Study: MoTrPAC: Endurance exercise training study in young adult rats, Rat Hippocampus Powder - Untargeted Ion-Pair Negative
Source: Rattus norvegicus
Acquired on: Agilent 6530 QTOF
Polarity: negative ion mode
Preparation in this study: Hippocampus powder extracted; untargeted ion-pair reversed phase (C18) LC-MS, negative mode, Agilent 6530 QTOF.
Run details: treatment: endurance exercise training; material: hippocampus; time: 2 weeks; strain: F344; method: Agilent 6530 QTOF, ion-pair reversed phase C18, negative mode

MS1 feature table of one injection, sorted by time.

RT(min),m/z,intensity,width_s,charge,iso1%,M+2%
7.33,426.029,1.0e3,12,-,-,-
7.35,604.056,2.5e3,7,-,-,-
7.35,322.045,2.3e3,12,-,-,-
7.35,927.106,1.8e3,6,-,-,-
7.35,990.129,1.4e3,6,-,-,-
7.37,968.148,1.8e3,5,-,-,-
7.37,519.054,1.7e3,7,-,-,-
7.37,949.088,1.3e3,6,-,-,-
7.37,905.125,1.0e3,5,-,-,-
7.38,259.022,2.3e3,7,-,-,-
7.38,387.026,1.0e3,6,-,-,-
7.40,508.032,1.1e3,13,-,-,-
7.41,505.000,2.3e3,7,-,-,-
7.41,422.998,1.2e3,7,-,-,-
7.41,100.934,1.1e3,22,-,-,-
7.43,463.013,2.1e3,8,-,-,-
7.43,586.999,1.3e3,12,-,-,-
7.45,119.947,1.2e3,7,-,-,-
7.46,914.103,9.4e2,16,-,-,-
7.50,1024.005,1.5e3,7,-,-,-
7.50,552.062,1.0e3,12,-,-,-
7.50,558.077,9.8e2,6,-,-,-
7.50,874.957,9.5e2,5,-,-,-
7.51,229.012,3.0e3,11,-,-,-
7.51,103.004,1.7e3,5,-,-,-
7.51,578.993,1.2e3,7,-,-,-
7.51,534.988,9.4e2,9,-,-,-
7.53,606.999,2.1e3,6,-,-,-
7.53,733.009,1.5e3,4,-,-,-
7.53,600.972,1.5e3,8,-,-,-
7.53,711.032,1.4e3,9,-,-,-
7.55,481.008,2.5e3,8,-,-,-
7.55,459.031,2.4e3,8,-,-,-
7.55,350.111,1.7e3,8,-,-,-
7.55,187.981,1.6e3,7,-,-,-
7.55,502.992,1.3e3,7,-,-,-
7.55,602.109,1.2e3,7,-,-,-
7.56,580.128,2.1e3,6,-,-,-
7.56,572.990,1.5e3,13,-,-,-
7.56,550.111,1.3e3,7,-,-,-
7.56,524.977,1.0e3,10,-,-,-
7.56,985.010,1.0e3,5,-,-,-
7.56,572.093,9.5e2,6,-,-,-
7.58,490.987,1.4e3,14,-,-,-
7.58,484.084,1.2e3,12,-,-,-
7.58,654.988,1.1e3,12,-,-,-
7.58,171.987,9.9e2,9,-,-,-
7.58,548.182,9.7e2,8,-,-,-
7.60,281.082,1.7e3,9,-,-,-
7.60,214.181,1.6e3,19,-,-,-
7.61,116.929,3.8e3,18,-,-,-
7.61,221.030,1.6e3,7,-,-,-
7.61,134.895,1.0e3,18,-,-,-
7.63,480.983,1.5e3,10,-,-,-
7.63,536.176,1.1e3,10,-,-,-
7.63,456.995,1.1e3,12,-,-,-
7.65,504.999,2.2e3,11,-,-,-
7.65,422.998,1.8e3,12,-,-,-
7.65,580.983,1.4e3,12,-,-,-
7.65,511.019,1.3e3,13,-,-,-
7.65,522.966,1.1e3,12,-,-,-
7.65,217.003,1.0e3,16,-,-,-
7.65,710.996,9.6e2,6,-,-,-
7.66,587.004,1.9e3,12,-,-,-
7.66,132.924,1.6e3,15,-,-,-
7.66,520.038,1.2e3,4,-,-,-
7.66,387.025,9.6e2,12,-,-,-
7.68,130.944,4.1e3,16,-,-,-
7.70,400.079,4.0e3,7,-,-,-
7.70,608.116,2.7e3,7,1,28,-
7.70,630.097,1.8e3,6,-,-,-
7.70,685.152,1.8e3,4,-,-,-
7.70,622.120,1.7e3,5,-,-,-
7.70,463.075,1.7e3,6,-,-,-
7.70,558.067,1.5e3,7,-,-,-
7.70,1037.931,1.3e3,23,-,-,-
7.70,372.170,1.2e3,12,-,-,-
7.70,1061.194,1.1e3,4,-,-,-
7.70,817.127,9.6e2,5,-,-,-
7.71,779.183,3.5e3,5,1,48,-
7.71,682.089,2.8e3,5,-,-,-
7.71,498.051,2.6e3,6,-,-,-
7.71,478.023,2.1e3,5,-,-,-
7.71,757.200,2.0e3,5,-,-,-
7.71,303.033,2.0e3,8,-,-,-
7.71,726.098,2.0e3,6,-,-,-
7.71,564.084,1.9e3,7,-,-,-
7.71,476.066,1.8e3,8,-,-,-
7.71,1008.114,1.5e3,4,-,-,-
7.71,748.082,1.4e3,6,-,-,-
7.71,684.132,1.2e3,5,-,-,-
7.71,676.073,1.0e3,9,-,-,-
7.73,986.127,1.9e3,6,1,54,-
7.73,602.999,1.7e3,14,-,-,-
7.73,651.040,1.5e3,7,-,-,-
7.73,522.229,1.4e3,7,-,-,-
7.73,489.039,1.2e3,24,-,-,-
7.73,1024.081,1.0e3,6,-,-,-
7.73,622.982,9.9e2,10,-,-,-
7.73,666.998,9.3e2,8,-,-,-
7.75,607.025,3.3e3,7,1,20,38
7.75,585.044,3.1e3,9,-,-,-
7.75,548.095,2.7e3,6,1,24,-
7.75,445.009,2.4e3,9,-,-,-
7.75,889.036,1.9e3,5,-,-,-
7.75,527.012,1.8e3,15,-,-,-
7.75,438.993,1.7e3,14,-,-,-
7.75,942.120,1.6e3,7,-,-,-
7.75,629.004,1.6e3,6,-,-,-
7.75,563.060,1.6e3,9,-,-,-
7.75,496.193,1.2e3,9,-,-,-
7.75,454.173,1.2e3,13,-,-,-
7.75,566.100,1.0e3,10,-,-,-
7.75,673.019,9.9e2,6,-,-,-
7.76,920.136,1.9e3,7,-,-,-
7.76,867.056,1.7e3,9,1,72,-
7.76,358.948,1.4e3,7,-,-,-
7.76,845.069,1.3e3,6,-,-,-
7.76,570.077,1.1e3,7,-,-,-
7.76,563.015,1.1e3,6,-,-,-
7.78,451.003,2.3e3,8,-,-,-
7.78,520.996,1.8e3,12,-,-,-
7.78,363.008,1.6e3,12,-,-,-
7.78,548.981,9.7e2,8,-,-,-
7.80,541.034,3.6e3,6,-,-,-
7.80,801.064,1.9e3,6,-,-,-
7.80,711.031,1.9e3,5,-,-,-
7.80,823.044,1.8e3,6,-,-,-
7.80,993.042,1.3e3,5,-,-,-
7.80,611.146,1.0e3,11,-,-,-
7.80,1015.024,1.0e3,4,-,-,-
7.81,429.022,2.1e3,7,-,-,-
7.81,168.991,1.4e3,8,-,-,-
7.81,570.955,1.0e3,6,-,-,-
7.83,621.002,1.6e3,5,-,-,-
7.85,268.916,3.6e3,10,-,-,-
7.85,702.134,1.3e3,5,-,-,-
7.85,338.990,1.3e3,8,-,-,-
7.85,865.069,1.2e3,5,-,-,-
7.85,887.049,9.5e2,7,-,-,-
7.86,775.039,2.6e3,7,-,-,-
7.86,797.017,1.7e3,7,-,-,-
7.86,96.970,1.1e3,13,-,-,-
7.86,945.038,1.1e3,7,-,-,-
7.86,1143.035,1.0e3,8,-,-,-
7.88,929.076,3.8e3,7,1,32,19
7.88,605.041,3.5e3,8,-,-,-
7.88,685.011,2.2e3,6,-,-,-
7.88,706.989,1.9e3,4,-,-,-
7.88,1121.050,1.8e3,5,-,-,-
7.88,423.969,1.7e3,7,-,-,-
7.88,958.999,1.5e3,6,-,-,-
7.88,536.993,1.4e3,6,-,-,-
7.88,876.992,1.1e3,4,-,-,-
7.88,627.021,1.1e3,7,-,-,-
7.88,776.028,1.0e3,4,-,-,-
7.88,1049.022,9.9e2,6,-,-,-
7.90,345.011,4.4e3,6,1,14,-
7.90,1185.058,4.0e3,5,-,-,-
7.90,951.058,3.5e3,7,1,28,18
7.90,1163.079,2.8e3,6,1,50,32
7.90,449.057,2.4e3,6,-,-,-
7.90,983.992,2.4e3,11,1,34,-
7.90,946.010,2.0e3,6,-,-,-
7.90,427.014,1.9e3,6,-,-,-
7.90,511.038,1.9e3,7,-,-,-
7.90,767.023,1.8e3,6,-,-,-
7.90,553.047,1.8e3,6,-,-,-
7.90,429.988,1.7e3,5,-,-,-
7.90,1053.003,1.6e3,6,-,-,-
7.90,599.987,1.6e3,7,-,-,-
7.90,481.018,1.4e3,5,-,-,-
7.90,982.012,1.2e3,15,-,-,-
7.91,420.999,3.8e3,7,-,-,-
7.91,691.028,3.6e3,6,-,-,-
7.91,1031.027,2.7e3,9,-,-,-
7.91,1100.045,2.7e3,5,1,45,-
7.91,1009.048,2.6e3,6,-,-,-
7.91,789.003,2.1e3,5,-,-,-
7.91,509.015,1.9e3,7,-,-,-
7.91,503.001,1.7e3,6,-,-,-
7.91,1113.040,1.5e3,8,1,48,-
7.91,1135.019,1.4e3,4,-,-,-
7.91,748.004,1.4e3,6,-,-,-
7.91,1094.028,1.1e3,7,1,66,-
7.91,745.029,1.1e3,6,-,-,-
7.91,560.198,9.9e2,6,-,-,-
7.93,492.982,1.9e3,6,-,-,-
7.93,405.030,1.8e3,6,-,-,-
7.93,1116.004,1.2e3,7,-,-,-
7.93,769.982,1.1e3,8,-,-,-
7.93,939.983,9.7e2,5,-,-,-
7.96,1032.033,2.6e3,4,-,-,-
7.96,1010.051,1.8e3,8,-,-,-
7.96,1054.010,1.8e3,7,-,-,-
7.96,955.905,9.4e2,7,-,-,-
7.98,323.006,4.4e3,5,-,-,-
7.98,708.019,3.3e3,5,-,-,-
7.98,1056.040,2.9e3,5,-,-,-
7.98,1071.049,2.6e3,5,-,-,-
7.98,983.926,2.1e3,5,-,-,-
7.98,1093.034,1.9e3,5,-,-,-
7.98,1041.029,1.5e3,6,-,-,-
8.00,1034.060,3.5e3,5,-,-,-
8.00,1049.071,3.3e3,5,1,32,-
8.00,431.987,2.0e3,5,-,-,-
8.00,923.981,1.1e3,8,-,-,-
8.01,1119.044,2.8e3,4,-,-,-
8.01,749.041,2.5e3,5,-,-,-
8.01,517.002,2.2e3,5,-,-,-
8.01,1060.076,2.0e3,4,-,-,-
8.01,810.983,1.8e3,5,-,-,-
8.01,1087.022,1.3e3,5,-,-,-
8.01,770.021,1.2e3,6,-,-,-
8.01,981.950,1.2e3,5,-,-,-
8.03,672.076,1.9e3,4,-,-,-
8.05,1091.089,1.1e3,6,-,-,-
8.06,447.028,4.4e3,7,-,-,-
8.06,769.072,4.1e3,6,1,37,-
8.06,1112.147,3.1e3,5,-,-,-
8.06,1119.123,2.6e3,5,-,-,-
8.06,763.060,2.0e3,7,1,34,-
8.06,1049.142,1.6e3,5,-,-,-
8.06,811.037,1.4e3,5,-,-,-
8.06,542.022,1.2e3,7,-,-,-
8.06,1129.074,1.0e3,5,-,-,-
8.06,785.041,1.0e3,7,-,-,-
8.08,817.057,4.4e3,7,1,31,-
8.08,754.063,2.9e3,5,-,-,-
8.08,1139.100,2.3e3,6,-,-,-
8.08,466.035,1.9e3,6,-,-,-
8.08,826.051,1.7e3,7,1,43,-
8.08,848.035,1.4e3,9,-,-,-
8.08,1148.102,1.2e3,6,-,-,-
8.08,1040.039,1.1e3,12,-,-,-
8.08,911.027,1.1e3,7,-,-,-
8.08,734.081,1.0e3,7,-,-,-
8.10,917.047,1.9e3,5,1,52,-
8.10,1154.111,1.4e3,8,1,57,43
8.10,854.049,1.2e3,10,-,-,-
8.10,916.278,1.0e3,8,-,-,-
8.10,868.044,9.9e2,8,-,-,-
8.10,933.299,9.6e2,8,-,-,-
8.11,955.971,1.2e3,23,-,-,-
8.11,59.014,1.1e3,11,-,-,-
8.13,422.997,1.1e3,8,-,-,-
8.15,699.075,1.4e3,12,-,-,-
8.15,721.056,1.3e3,11,-,-,-
8.25,480.984,9.8e2,13,-,-,-
8.28,1051.946,1.1e3,22,-,-,-
8.28,589.977,9.5e2,15,-,-,-
8.28,463.012,9.4e2,14,-,-,-
8.33,611.144,1.1e3,15,-,-,-
8.33,249.007,9.7e2,6,-,-,-
8.35,983.994,2.9e3,29,-,-,-
8.35,658.261,1.4e3,8,-,-,-
8.38,434.072,1.0e3,5,-,-,-
8.41,263.024,1.4e3,5,-,-,-
8.43,505.000,1.1e3,6,-,-,-
8.43,130.945,1.1e3,18,-,-,-
8.45,61.989,3.9e3,15,-,-,-
8.48,710.123,1.5e3,13,-,-,-
8.50,504.046,3.8e3,11,-,-,-
8.50,797.103,2.4e3,12,-,-,-
8.50,453.016,1.5e3,14,-,-,-
8.50,1057.182,1.4e3,11,-,-,-
8.50,628.089,1.3e3,6,-,-,-
8.51,1070.649,3.1e3,9,-,-,-
8.51,429.062,2.6e3,13,-,-,-
8.51,1063.667,2.3e3,8,-,-,-
8.51,81.932,2.3e3,6,-,-,-
8.51,62.174,2.1e3,6,-,-,-
8.51,896.618,2.1e3,10,-,-,-
8.51,63.294,2.0e3,7,-,-,-
8.51,793.043,2.0e3,9,-,-,-
8.51,1077.183,1.7e3,9,-,-,-
8.51,62.384,1.7e3,6,-,-,-
8.51,78.961,1.6e3,11,-,-,-
8.51,62.016,1.5e3,10,-,-,-
8.51,83.125,1.4e3,6,-,-,-
8.51,1071.151,1.3e3,10,-,-,-
8.51,53.002,1.3e3,8,-,-,-
8.51,319.039,1.3e3,9,-,-,-
8.51,1013.164,1.2e3,9,-,-,-
8.51,62.494,1.1e3,7,-,-,-
8.51,576.075,1.1e3,11,-,-,-
8.51,1074.659,1.0e3,10,-,-,-
8.53,60.011,3.7e3,4,-,-,-
8.53,61.618,3.1e3,6,-,-,-
8.53,61.115,3.1e3,5,-,-,-
8.53,79.208,2.7e3,5,-,-,-
8.53,80.566,2.5e3,6,-,-,-
8.53,61.222,2.5e3,6,-,-,-
8.53,61.776,2.4e3,6,-,-,-
8.53,89.837,2.0e3,4,-,-,-
8.53,91.794,2.0e3,4,-,-,-
8.53,80.685,2.0e3,5,-,-,-
8.53,102.304,1.9e3,6,-,-,-
8.53,100.743,1.8e3,5,-,-,-
8.53,100.678,1.8e3,5,-,-,-
8.53,124.457,1.6e3,4,-,-,-
8.53,103.611,1.5e3,5,-,-,-
8.53,60.906,1.4e3,5,-,-,-
8.53,51.228,1.3e3,8,-,-,-
8.53,410.054,1.2e3,13,-,-,-
8.53,62.443,9.9e2,6,-,-,-
8.53,64.422,9.7e2,7,-,-,-
8.55,59.881,3.9e3,6,-,-,-
8.55,60.117,3.7e3,5,-,-,-
8.55,59.803,3.2e3,6,-,-,-
8.55,61.062,3.1e3,7,-,-,-
8.55,1059.157,3.0e3,9,2,84,-
8.55,79.267,2.9e3,5,-,-,-
8.55,61.168,2.9e3,6,-,-,-
8.55,61.009,2.5e3,5,-,-,-
8.55,60.065,2.5e3,5,-,-,-
8.55,80.506,2.5e3,6,-,-,-
8.55,59.853,2.4e3,4,-,-,-
8.55,89.744,2.1e3,7,-,-,-
8.55,124.309,2.0e3,4,-,-,-
8.55,61.856,2.0e3,6,-,-,-
8.55,707.135,1.8e3,7,-,-,-
8.55,61.537,1.8e3,6,-,-,-
8.55,100.808,1.7e3,5,-,-,-
8.55,90.814,1.7e3,5,-,-,-
8.55,60.747,1.7e3,5,-,-,-
8.55,91.888,1.6e3,6,-,-,-
8.55,126.579,1.5e3,5,-,-,-
8.55,125.870,1.5e3,4,-,-,-
8.55,127.432,1.4e3,5,-,-,-
8.55,106.437,1.3e3,6,-,-,-
8.55,63.535,1.2e3,9,-,-,-
8.55,100.873,1.2e3,4,-,-,-
8.55,100.615,1.2e3,5,-,-,-
8.55,108.628,1.1e3,5,-,-,-
8.55,62.120,1.1e3,5,-,-,-
8.55,60.195,1.0e3,4,-,-,-
8.55,107.632,9.7e2,6,-,-,-
8.56,61.697,3.0e3,6,-,-,-
8.56,885.624,2.6e3,9,2,61,-
8.56,62.227,2.3e3,6,-,-,-
8.56,62.281,2.2e3,6,-,-,-
8.56,62.334,2.2e3,6,-,-,-
8.56,81.870,1.9e3,5,-,-,-
8.56,61.273,1.8e3,5,-,-,-
8.56,103.546,1.6e3,7,-,-,-
8.56,81.812,1.6e3,6,-,-,-
8.56,63.132,1.4e3,5,-,-,-
8.56,81.990,1.3e3,6,-,-,-
8.56,128.715,1.1e3,6,-,-,-
8.56,102.043,1.1e3,5,-,-,-
8.56,60.275,1.1e3,4,-,-,-
8.56,458.070,1.0e3,7,-,-,-
8.56,75.090,1.0e3,4,-,-,-
8.56,76.128,9.9e2,4,-,-,-
8.56,81.384,9.7e2,7,-,-,-
8.56,63.344,9.6e2,7,-,-,-
8.56,94.051,9.5e2,7,-,-,-
8.56,778.094,9.3e2,13,-,-,-
8.58,63.454,4.1e3,7,-,-,-
8.58,1070.151,3.7e3,9,-,-,-
8.58,888.633,3.6e3,9,2,85,-
8.58,1056.188,3.1e3,10,-,-,-
8.58,1160.140,2.9e3,11,1,53,-
8.58,63.401,1.8e3,5,-,-,-
8.58,63.374,1.6e3,7,-,-,-
8.58,749.039,1.6e3,10,-,-,-
8.58,666.102,1.6e3,7,-,-,-
8.58,81.751,1.5e3,7,-,-,-
8.58,558.065,1.5e3,10,-,-,-
8.58,897.119,1.5e3,10,-,-,-
8.58,63.505,1.4e3,8,-,-,-
8.58,52.927,1.4e3,6,-,-,-
8.58,51.300,1.3e3,6,-,-,-
8.58,67.033,1.3e3,8,-,-,-
8.58,82.050,1.2e3,5,-,-,-
8.58,128.928,1.2e3,5,-,-,-
8.58,66.540,1.1e3,6,-,-,-
8.58,84.509,1.1e3,6,-,-,-
8.58,65.723,1.0e3,9,-,-,-
8.58,507.020,1.0e3,13,-,-,-
8.58,1035.144,1.0e3,9,-,-,-
8.60,1096.104,3.9e3,10,1,44,52
8.60,1081.141,3.2e3,10,2,80,-
8.60,899.625,3.2e3,5,2,64,-
8.60,1084.647,2.8e3,5,-,-,-
8.60,1182.121,2.8e3,8,1,38,-
8.60,738.086,2.5e3,9,-,-,-
8.60,1092.131,1.7e3,9,-,-,-
8.60,586.047,1.7e3,13,-,-,-
8.60,1162.086,1.3e3,8,-,-,-
8.60,54.653,1.1e3,6,-,-,-
8.60,1092.635,1.1e3,4,-,-,-
8.61,606.086,3.5e3,6,1,20,-
8.61,532.045,3.4e3,11,1,30,-
8.61,1163.102,2.8e3,13,1,50,-
8.61,368.039,2.7e3,13,-,-,-
8.61,731.078,2.7e3,11,-,-,-
8.61,1126.632,1.1e3,5,-,-,-
8.61,1120.085,1.1e3,6,-,-,-
